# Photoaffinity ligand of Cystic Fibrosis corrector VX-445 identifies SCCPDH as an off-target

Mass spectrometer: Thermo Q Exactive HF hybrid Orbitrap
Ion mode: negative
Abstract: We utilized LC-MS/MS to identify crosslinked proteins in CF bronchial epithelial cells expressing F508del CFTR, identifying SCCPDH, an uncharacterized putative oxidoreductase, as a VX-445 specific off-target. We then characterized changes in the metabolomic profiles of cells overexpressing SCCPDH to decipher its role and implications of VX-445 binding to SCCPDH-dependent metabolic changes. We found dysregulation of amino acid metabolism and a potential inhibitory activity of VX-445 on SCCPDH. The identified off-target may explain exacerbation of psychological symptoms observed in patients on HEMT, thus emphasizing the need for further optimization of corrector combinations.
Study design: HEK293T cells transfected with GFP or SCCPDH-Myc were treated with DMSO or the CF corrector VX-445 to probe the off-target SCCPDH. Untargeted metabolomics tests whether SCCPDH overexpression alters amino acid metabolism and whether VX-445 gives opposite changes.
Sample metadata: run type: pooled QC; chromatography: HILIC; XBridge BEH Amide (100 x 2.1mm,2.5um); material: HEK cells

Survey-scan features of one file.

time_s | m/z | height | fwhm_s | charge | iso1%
2 | 136.862 | 2.7e5 | 1 | - | -
2 | 146.938 | 1.6e6 | 5 | - | -
2 | 336.859 | 1.1e6 | 3 | 1 | 5
2 | 102.948 | 3.5e5 | 3 | - | -
3 | 112.985 | 2.6e5 | 1 | - | -
4 | 112.985 | 2.6e5 | 2 | - | -
5 | 112.985 | 2.6e5 | 1 | - | -
7 | 112.985 | 2.8e5 | 2 | - | -
10 | 132.867 | 3.7e5 | 2 | - | -
13 | 132.867 | 3.7e5 | 3 | - | -
15 | 112.985 | 3.1e5 | 9 | - | -
19 | 132.867 | 3.9e5 | 18 | - | -
36 | 132.867 | 2.9e5 | 2 | - | -
38 | 132.867 | 2.9e5 | 4 | - | -
39 | 106.041 | 2.7e5 | 1 | - | -
42 | 132.867 | 2.9e5 | 18 | - | -
53 | 112.985 | 3.4e5 | 44 | - | -
63 | 132.867 | 2.6e5 | 11 | - | -
71 | 87.003 | 9.7e5 | 1 | - | -
71 | 91.022 | 3.8e5 | 2 | - | -
71 | 581.141 | 2.9e5 | 4 | 1 | 41
72 | 86.007 | 3.4e5 | 1 | - | -
72 | 655.160 | 3.3e5 | 4 | 1 | 49
72 | 87.003 | 2.0e6 | 1 | - | -
72 | 165.040 | 3.1e6 | 4 | 1 | 4
72 | 375.052 | 8.7e5 | 4 | 1 | 7
72 | 149.009 | 6.8e5 | 4 | - | -
72 | 329.047 | 5.4e5 | 4 | - | -
72 | 166.040 | 3.2e5 | 4 | 1 | 5
72 | 313.079 | 2.4e6 | 4 | 1 | 5
73 | 314.078 | 4.2e5 | 4 | 1 | 9
73 | 91.022 | 5.3e5 | 3 | 1 | 4
73 | 240.059 | 5.2e5 | 6 | 1 | 7
73 | 419.051 | 3.5e5 | 7 | 1 | 23
73 | 521.083 | 3.1e5 | 4 | 1 | 35
73 | 239.060 | 3.4e6 | 3 | - | -
73 | 223.028 | 1.9e6 | 10 | - | -
73 | 371.066 | 6.6e5 | 4 | - | -
73 | 315.075 | 3.1e5 | 4 | - | -
73 | 448.063 | 2.9e5 | 5 | - | -
73 | 224.028 | 2.8e5 | 10 | - | -
73 | 87.003 | 2.8e6 | 3 | - | -
73 | 86.007 | 6.5e5 | 3 | - | -
74 | 225.007 | 4.1e5 | 9 | 1 | 4
74 | 239.059 | 3.4e6 | 3 | 1 | 6
74 | 447.064 | 1.0e6 | 5 | - | -
74 | 339.200 | 1.1e6 | 4 | - | -
75 | 265.148 | 7.3e5 | 4 | 1 | 13
75 | 315.058 | 3.0e5 | 4 | - | -
75 | 297.047 | 1.3e6 | 4 | - | -
75 | 325.184 | 2.1e6 | 4 | 1 | 19
75 | 373.045 | 2.0e6 | 5 | - | -
76 | 375.042 | 3.2e5 | 5 | 1 | 18
76 | 374.044 | 4.4e5 | 5 | - | -
77 | 311.169 | 2.5e6 | 4 | 1 | 18
77 | 138.019 | 4.5e5 | 3 | 1 | 9
77 | 297.153 | 1.0e6 | 4 | 1 | 17
79 | 287.045 | 3.0e5 | 4 | - | -
79 | 145.051 | 5.4e5 | 3 | 1 | 9
79 | 299.026 | 2.2e6 | 4 | 1 | 4
79 | 241.039 | 6.2e5 | 4 | - | -
79 | 300.026 | 4.1e5 | 4 | - | -
80 | 345.032 | 2.8e5 | 4 | - | -
81 | 242.176 | 1.6e6 | 4 | 1 | 14
81 | 173.118 | 9.6e5 | 4 | 1 | 11
83 | 187.097 | 6.7e5 | 5 | 1 | 11
87 | 225.007 | 2.1e6 | 3 | 1 | 4
87 | 112.985 | 1.5e6 | 1 | - | -
87 | 289.024 | 2.9e5 | 3 | - | -
87 | 301.006 | 2.6e5 | 3 | - | -
87 | 226.007 | 3.1e5 | 3 | 1 | 11
88 | 357.011 | 7.1e5 | 2 | - | -
88 | 112.985 | 4.6e6 | 2 | 1 | 2
88 | 433.009 | 3.3e5 | 3 | 1 | 21
88 | 573.391 | 1.2e6 | 3 | 1 | 27
88 | 497.168 | 5.1e5 | 3 | 1 | 27
88 | 112.985 | 4.5e6 | 1 | 1 | 2
89 | 248.080 | 3.9e5 | 3 | 2 | 28
89 | 353.049 | 4.5e5 | 3 | 1 | 19
99 | 245.093 | 6.8e5 | 8 | - | -
99 | 159.066 | 4.7e5 | 5 | 1 | 8
100 | 97.066 | 3.7e5 | 4 | 1 | 7
103 | 103.040 | 5.9e5 | 4 | 1 | 5
105 | 131.034 | 4.4e5 | 4 | 1 | 5
105 | 246.099 | 3.7e5 | 7 | - | -
106 | 129.055 | 3.4e5 | 4 | - | -
106 | 307.112 | 3.1e5 | 5 | 1 | 18
106 | 491.194 | 1.8e6 | 4 | 1 | 24
107 | 245.093 | 1.6e7 | 4 | 1 | 9
107 | 291.099 | 2.7e5 | 4 | 1 | 9
107 | 244.087 | 9.6e5 | 4 | - | -
107 | 231.931 | 3.4e5 | 11 | 1 | 5
107 | 112.985 | 3.0e5 | 1 | - | -
108 | 129.055 | 5.9e5 | 1 | - | -
109 | 202.108 | 4.1e5 | 5 | 1 | 10
109 | 353.049 | 2.6e5 | 11 | - | -
109 | 117.055 | 3.7e5 | 8 | - | -
110 | 192.066 | 6.4e5 | 4 | 1 | 11
110 | 129.055 | 9.4e5 | 3 | - | -
111 | 112.985 | 3.2e5 | 10 | - | -
111 | 129.055 | 1.1e6 | 4 | 1 | 7
114 | 245.895 | 5.0e5 | 1 | - | -
114 | 106.041 | 2.8e5 | 1 | - | -
115 | 117.018 | 5.8e6 | 1 | 1 | 5
116 | 117.018 | 8.9e6 | 3 | 1 | 5
116 | 146.965 | 6.6e5 | 3 | - | -
116 | 73.029 | 6.5e5 | 2 | 1 | 3
118 | 137.035 | 2.6e5 | 2 | 1 | 9
118 | 195.905 | 5.5e5 | 6 | - | -
118 | 247.892 | 3.5e5 | 9 | 1 | 13
118 | 146.965 | 7.2e5 | 9 | - | -
119 | 245.895 | 2.3e6 | 10 | - | -
119 | 243.899 | 5.9e6 | 8 | - | -
119 | 241.899 | 3.5e6 | 10 | - | -
119 | 137.035 | 2.6e5 | 2 | - | -
124 | 214.880 | 4.7e5 | 14 | - | -
126 | 218.103 | 1.1e6 | 1 | - | -
126 | 190.054 | 2.7e5 | 6 | 1 | 9
127 | 218.103 | 2.3e6 | 1 | - | -
127 | 281.099 | 5.7e5 | 4 | 1 | 9
128 | 218.103 | 3.4e6 | 1 | 1 | 10
128 | 133.991 | 3.7e5 | 9 | - | -
130 | 205.014 | 6.1e5 | 2 | - | -
130 | 204.017 | 4.2e5 | 2 | - | -
130 | 244.100 | 3.0e5 | 5 | - | -
131 | 204.017 | 6.8e5 | 2 | - | -
133 | 205.013 | 1.3e6 | 3 | 1 | 2
133 | 204.017 | 9.2e5 | 3 | 1 | 2
134 | 158.011 | 3.2e5 | 12 | - | -
135 | 204.017 | 9.0e5 | 2 | - | -
135 | 104.021 | 2.8e5 | 13 | - | -
136 | 159.008 | 4.2e5 | 12 | - | -
136 | 105.017 | 5.8e5 | 13 | - | -
137 | 115.039 | 3.7e5 | 13 | - | -
137 | 205.013 | 1.2e6 | 1 | - | -
144 | 89.024 | 2.7e5 | 11 | - | -
144 | 112.985 | 3.4e5 | 34 | - | -
144 | 203.034 | 3.1e5 | 1 | 1 | 20
145 | 202.038 | 3.4e5 | 1 | - | -
145 | 89.024 | 1.4e7 | 1 | - | -
146 | 89.024 | 2.3e7 | 1 | - | -
146 | 91.028 | 2.8e5 | 1 | - | -
146 | 186.045 | 4.5e6 | 1 | 1 | 7
146 | 201.037 | 4.1e5 | 1 | - | -
146 | 89.024 | 4.8e7 | 1 | - | -
146 | 187.041 | 2.3e7 | 2 | 1 | 5
146 | 161.026 | 3.0e5 | 7 | - | -
147 | 114.024 | 2.8e5 | 8 | - | -
147 | 89.024 | 1.0e8 | 1 | 1 | 0
147 | 89.024 | 1.2e8 | 1 | 1 | 0
147 | 115.020 | 1.2e6 | 5 | - | -
148 | 89.024 | 1.6e8 | 1 | 1 | 0
148 | 186.045 | 7.3e6 | 2 | 1 | 7
148 | 90.027 | 5.8e6 | 2 | - | -
149 | 87.009 | 3.7e5 | 7 | - | -
149 | 89.024 | 1.9e8 | 3 | 1 | 3
149 | 187.041 | 3.0e7 | 6 | 1 | 7
149 | 71.014 | 3.2e5 | 6 | - | -
149 | 88.817 | 4.0e5 | 6 | - | -
149 | 89.232 | 3.5e5 | 5 | - | -
150 | 188.045 | 1.9e6 | 4 | - | -
150 | 201.038 | 7.7e5 | 14 | - | -
150 | 179.055 | 4.5e5 | 6 | - | -
150 | 231.967 | 2.6e5 | 4 | - | -
151 | 89.024 | 1.5e8 | 2 | 1 | 3
154 | 89.024 | 7.7e7 | 1 | 1 | 0
154 | 90.028 | 2.8e6 | 1 | 1 | 1
154 | 115.020 | 5.7e5 | 2 | - | -
155 | 89.024 | 8.0e7 | 4 | 1 | 0
156 | 243.968 | 3.7e5 | 24 | - | -
157 | 89.024 | 5.2e7 | 2 | 1 | 3
158 | 89.024 | 4.4e7 | 1 | 1 | 3
159 | 89.024 | 4.1e7 | 2 | - | -
159 | 187.041 | 6.0e6 | 1 | - | -
159 | 89.024 | 3.6e7 | 2 | 1 | 0
160 | 173.008 | 1.1e6 | 2 | 1 | 7
160 | 161.045 | 3.7e5 | 5 | 1 | 9
161 | 129.019 | 3.3e5 | 5 | - | -
161 | 112.985 | 3.2e5 | 3 | - | -
161 | 89.024 | 2.9e7 | 2 | - | -
162 | 173.009 | 1.1e6 | 4 | - | -
162 | 89.024 | 2.9e7 | 3 | - | -
162 | 201.038 | 3.6e5 | 6 | - | -
162 | 112.985 | 3.2e5 | 2 | - | -
164 | 89.024 | 2.5e7 | 5 | 1 | 3
166 | 189.057 | 4.2e5 | 2 | - | -
166 | 130.050 | 7.6e5 | 4 | 1 | 7
168 | 189.057 | 5.4e5 | 3 | - | -
168 | 112.985 | 3.4e5 | 5 | - | -
168 | 89.024 | 1.6e7 | 2 | - | -
169 | 89.024 | 1.6e7 | 1 | - | -
169 | 189.057 | 5.2e5 | 2 | - | -
170 | 112.985 | 3.3e5 | 5 | - | -
171 | 89.024 | 1.4e7 | 2 | - | -
171 | 201.038 | 3.6e5 | 4 | - | -
171 | 189.057 | 4.5e5 | 5 | - | -
172 | 106.041 | 3.2e5 | 2 | - | -
172 | 134.046 | 4.6e5 | 3 | - | -
172 | 89.024 | 1.5e7 | 5 | - | -
174 | 201.038 | 3.7e5 | 3 | - | -
175 | 134.046 | 5.0e5 | 3 | - | -
175 | 89.024 | 1.1e7 | 3 | 1 | 3
175 | 201.038 | 3.8e5 | 2 | - | -
176 | 134.046 | 5.2e5 | 6 | 1 | 7
176 | 112.985 | 3.4e5 | 4 | - | -
178 | 89.024 | 8.2e6 | 1 | - | -
179 | 112.985 | 3.1e5 | 2 | 1 | 2
180 | 89.024 | 7.6e6 | 1 | 1 | 3
180 | 89.024 | 7.6e6 | 3 | 1 | 3
182 | 89.024 | 6.6e6 | 1 | - | -
183 | 89.024 | 6.2e6 | 1 | - | -
184 | 89.024 | 6.0e6 | 1 | - | -
184 | 89.024 | 5.9e6 | 1 | - | -
185 | 89.024 | 5.7e6 | 2 | - | -
187 | 187.041 | 3.5e5 | 3 | - | -
188 | 89.024 | 4.8e6 | 1 | - | -
189 | 112.985 | 3.2e5 | 12 | 1 | 3
191 | 106.041 | 2.7e5 | 1 | - | -
192 | 312.095 | 3.9e5 | 16 | - | -
192 | 356.121 | 2.6e5 | 11 | 1 | 15
192 | 89.024 | 4.1e6 | 1 | - | -
194 | 89.024 | 3.8e6 | 1 | - | -
195 | 112.985 | 3.3e5 | 6 | - | -
196 | 89.024 | 3.5e6 | 3 | - | -
197 | 87.009 | 8.7e5 | 3 | - | -
198 | 87.009 | 1.0e6 | 1 | - | -
199 | 89.024 | 3.2e6 | 3 | - | -
200 | 87.009 | 1.1e6 | 2 | - | -
201 | 87.009 | 1.1e6 | 7 | - | -
202 | 89.024 | 2.8e6 | 3 | - | -
206 | 89.024 | 2.5e6 | 1 | - | -
206 | 89.024 | 2.7e6 | 2 | - | -
208 | 89.024 | 2.4e6 | 2 | - | -
209 | 89.024 | 2.3e6 | 1 | - | -
209 | 89.024 | 2.1e6 | 1 | - | -
210 | 89.024 | 2.2e6 | 2 | - | -
212 | 89.024 | 2.1e6 | 3 | - | -
215 | 89.024 | 2.0e6 | 3 | - | -
215 | 112.985 | 3.3e5 | 17 | - | -
217 | 89.024 | 1.8e6 | 1 | - | -
219 | 89.024 | 1.8e6 | 1 | - | -
222 | 89.024 | 1.8e6 | 2 | - | -
223 | 89.025 | 1.7e6 | 2 | - | -
223 | 112.985 | 3.6e5 | 9 | - | -
227 | 89.024 | 1.7e6 | 2 | - | -
231 | 89.024 | 2.6e6 | 4 | - | -
232 | 89.024 | 2.8e6 | 2 | - | -
234 | 89.024 | 2.9e6 | 2 | - | -
237 | 89.025 | 3.1e6 | 1 | - | -
238 | 112.985 | 7.4e5 | 14 | - | -
239 | 89.024 | 3.2e6 | 2 | - | -
240 | 89.024 | 3.1e6 | 2 | - | -
240 | 132.867 | 3.3e5 | 19 | - | -
240 | 146.045 | 9.1e5 | 3 | 1 | 6
241 | 89.025 | 2.7e6 | 1 | - | -
244 | 89.024 | 2.3e6 | 1 | - | -
246 | 89.024 | 1.6e6 | 2 | - | -
249 | 89.024 | 1.1e6 | 2 | - | -
252 | 543.131 | 3.7e5 | 7 | - | -
255 | 160.841 | 1.6e6 | 2 | - | -
256 | 201.801 | 6.9e5 | 1 | - | -
257 | 205.839 | 3.1e5 | 1 | - | -
257 | 193.815 | 5.9e5 | 2 | - | -
257 | 197.807 | 1.1e7 | 2 | 1 | 2
257 | 195.811 | 9.2e6 | 16 | - | -
257 | 201.802 | 1.0e6 | 2 | - | -
258 | 205.839 | 4.6e5 | 2 | - | -
258 | 207.836 | 4.0e5 | 2 | - | -
258 | 92.928 | 3.6e5 | 1 | - | -
258 | 125.872 | 3.0e5 | 3 | - | -
258 | 193.815 | 5.0e5 | 1 | - | -
258 | 94.925 | 3.0e5 | 3 | - | -
258 | 158.846 | 3.4e5 | 3 | - | -
259 | 162.838 | 6.0e6 | 3 | - | -
259 | 271.062 | 5.3e6 | 13 | 1 | 12
259 | 307.038 | 2.3e6 | 4 | 1 | 10
259 | 146.045 | 3.0e5 | 1 | - | -
259 | 201.802 | 9.1e5 | 2 | - | -
259 | 92.928 | 4.5e5 | 3 | - | -
259 | 94.925 | 3.2e5 | 4 | - | -
259 | 132.867 | 2.9e5 | 1 | - | -
260 | 89.024 | 7.4e5 | 4 | - | -
261 | 132.867 | 4.1e5 | 3 | - | -
261 | 164.835 | 2.6e6 | 2 | - | -
261 | 201.802 | 7.9e5 | 2 | - | -
261 | 166.832 | 2.9e5 | 13 | - | -
262 | 162.839 | 8.4e6 | 4 | - | -
262 | 164.836 | 2.6e6 | 5 | - | -
262 | 146.045 | 1.3e6 | 3 | 1 | 6
262 | 163.839 | 2.6e5 | 15 | - | -
262 | 190.072 | 4.9e6 | 5 | 1 | 9
262 | 307.112 | 7.2e5 | 6 | - | -
262 | 92.928 | 3.6e5 | 4 | - | -
263 | 162.839 | 8.6e6 | 2 | - | -
263 | 160.841 | 9.3e6 | 7 | - | -
263 | 89.024 | 7.1e5 | 2 | - | -
263 | 158.846 | 5.8e5 | 2 | - | -
264 | 164.835 | 2.5e6 | 2 | - | -
264 | 158.846 | 5.4e5 | 3 | - | -
265 | 160.841 | 8.9e6 | 3 | - | -
265 | 132.867 | 2.9e5 | 1 | - | -
265 | 162.839 | 7.8e6 | 2 | - | -
265 | 89.024 | 6.4e5 | 2 | - | -
266 | 164.837 | 2.4e6 | 1 | - | -
266 | 201.802 | 6.9e5 | 4 | - | -
266 | 89.024 | 6.6e5 | 2 | - | -
266 | 94.925 | 2.7e5 | 2 | - | -
267 | 96.970 | 3.0e5 | 10 | - | -
268 | 92.928 | 3.6e5 | 4 | - | -
268 | 132.867 | 3.6e5 | 2 | - | -
268 | 255.822 | 2.5e6 | 14 | - | -
269 | 257.819 | 2.5e6 | 14 | - | -
269 | 164.835 | 2.5e6 | 2 | - | -
269 | 158.846 | 5.5e5 | 3 | - | -
269 | 132.867 | 3.8e5 | 3 | - | -
269 | 166.834 | 3.6e5 | 13 | - | -
269 | 158.846 | 5.2e5 | 3 | - | -
270 | 161.842 | 3.7e5 | 15 | - | -
270 | 147.029 | 2.6e5 | 11 | 1 | 8
270 | 96.969 | 3.3e5 | 2 | - | -
270 | 259.816 | 8.7e5 | 14 | - | -
271 | 197.807 | 1.1e7 | 17 | - | -
271 | 199.804 | 5.1e6 | 19 | 1 | 2
271 | 89.024 | 7.4e5 | 1 | - | -
271 | 193.815 | 5.2e5 | 4 | - | -
271 | 92.928 | 6.3e5 | 3 | - | -
271 | 94.925 | 4.7e5 | 4 | - | -
271 | 201.801 | 1.0e6 | 4 | 1 | 3
271 | 193.815 | 4.6e5 | 1 | - | -
271 | 205.839 | 3.4e5 | 2 | - | -
272 | 207.836 | 4.6e5 | 3 | - | -
273 | 89.024 | 7.7e5 | 3 | - | -
273 | 193.815 | 4.3e5 | 1 | - | -
273 | 162.839 | 3.2e6 | 1 | - | -
275 | 89.024 | 7.9e5 | 4 | - | -
278 | 132.867 | 2.9e5 | 2 | - | -
279 | 188.056 | 1.4e6 | 2 | - | -
282 | 188.056 | 2.5e6 | 4 | 1 | 8
283 | 89.025 | 7.1e5 | 2 | - | -
283 | 206.101 | 5.1e5 | 2 | - | -
283 | 164.071 | 3.4e5 | 2 | - | -
284 | 89.024 | 7.5e5 | 2 | - | -
285 | 89.024 | 8.0e5 | 2 | - | -
286 | 172.121 | 3.3e6 | 2 | - | -
288 | 89.024 | 7.3e5 | 12 | - | -
288 | 203.082 | 2.7e5 | 9 | - | -
288 | 173.125 | 4.4e5 | 3 | 1 | 6
289 | 206.101 | 1.3e6 | 9 | 1 | 12
289 | 147.029 | 5.7e5 | 7 | 1 | 6
289 | 112.985 | 4.0e5 | 26 | - | -
290 | 164.071 | 1.4e6 | 6 | - | -
290 | 173.125 | 5.1e5 | 2 | - | -
291 | 171.115 | 3.5e5 | 9 | 1 | 11
291 | 231.931 | 3.8e5 | 14 | - | -
292 | 172.121 | 5.2e6 | 8 | 1 | 10
293 | 240.109 | 2.6e5 | 10 | 1 | 11
297 | 218.067 | 5.2e5 | 5 | 1 | 9
297 | 174.040 | 7.1e6 | 2 | - | -
297 | 130.087 | 4.0e5 | 8 | 1 | 8
298 | 130.050 | 5.5e5 | 2 | - | -
300 | 88.040 | 3.4e5 | 3 | 1 | 3
300 | 174.040 | 1.3e7 | 6 | 1 | 7
300 | 130.050 | 7.4e5 | 4 | - | -
301 | 88.040 | 3.5e5 | 3 | - | -
301 | 371.071 | 2.7e5 | 5 | - | -
304 | 89.024 | 6.9e5 | 16 | - | -
304 | 128.034 | 8.0e5 | 1 | - | -
306 | 128.035 | 3.1e6 | 2 | - | -
307 | 128.035 | 3.9e6 | 1 | 1 | 6
307 | 132.867 | 2.9e5 | 10 | - | -
307 | 279.060 | 2.6e5 | 4 | 1 | 11
308 | 128.034 | 4.0e6 | 1 | - | -
309 | 128.035 | 3.2e6 | 1 | - | -
314 | 112.985 | 4.9e5 | 17 | 1 | 3
314 | 146.045 | 9.2e5 | 1 | - | -
314 | 130.087 | 6.0e5 | 6 | 1 | 7
316 | 146.045 | 1.6e6 | 1 | 1 | 6
317 | 128.959 | 5.4e5 | 1 | - | -
319 | 128.959 | 3.0e6 | 1 | - | -
319 | 89.024 | 5.3e5 | 2 | - | -
322 | 89.024 | 5.2e5 | 2 | - | -
323 | 718.689 | 3.7e5 | 7 | 1 | 16
323 | 464.805 | 1.9e6 | 5 | 1 | 7
323 | 800.652 | 5.2e5 | 7 | 1 | 51
323 | 884.614 | 3.8e5 | 7 | 1 | 63
324 | 380.844 | 3.0e6 | 5 | 1 | 6
324 | 548.767 | 1.4e6 | 5 | - | -
324 | 632.729 | 7.9e5 | 6 | 1 | 11
324 | 550.765 | 6.1e5 | 5 | - | -
324 | 128.959 | 2.0e7 | 4 | 1 | 2
324 | 296.882 | 3.2e6 | 6 | 1 | 5
324 | 716.691 | 6.2e5 | 7 | - | -
324 | 212.921 | 1.2e6 | 6 | 1 | 3
325 | 128.959 | 1.9e7 | 3 | - | -
325 | 89.024 | 5.1e5 | 2 | - | -
327 | 89.024 | 5.0e5 | 2 | - | -
328 | 128.959 | 4.2e6 | 2 | - | -
329 | 148.043 | 2.9e5 | 5 | - | -
331 | 89.024 | 5.2e5 | 2 | - | -
332 | 89.024 | 5.2e5 | 1 | - | -
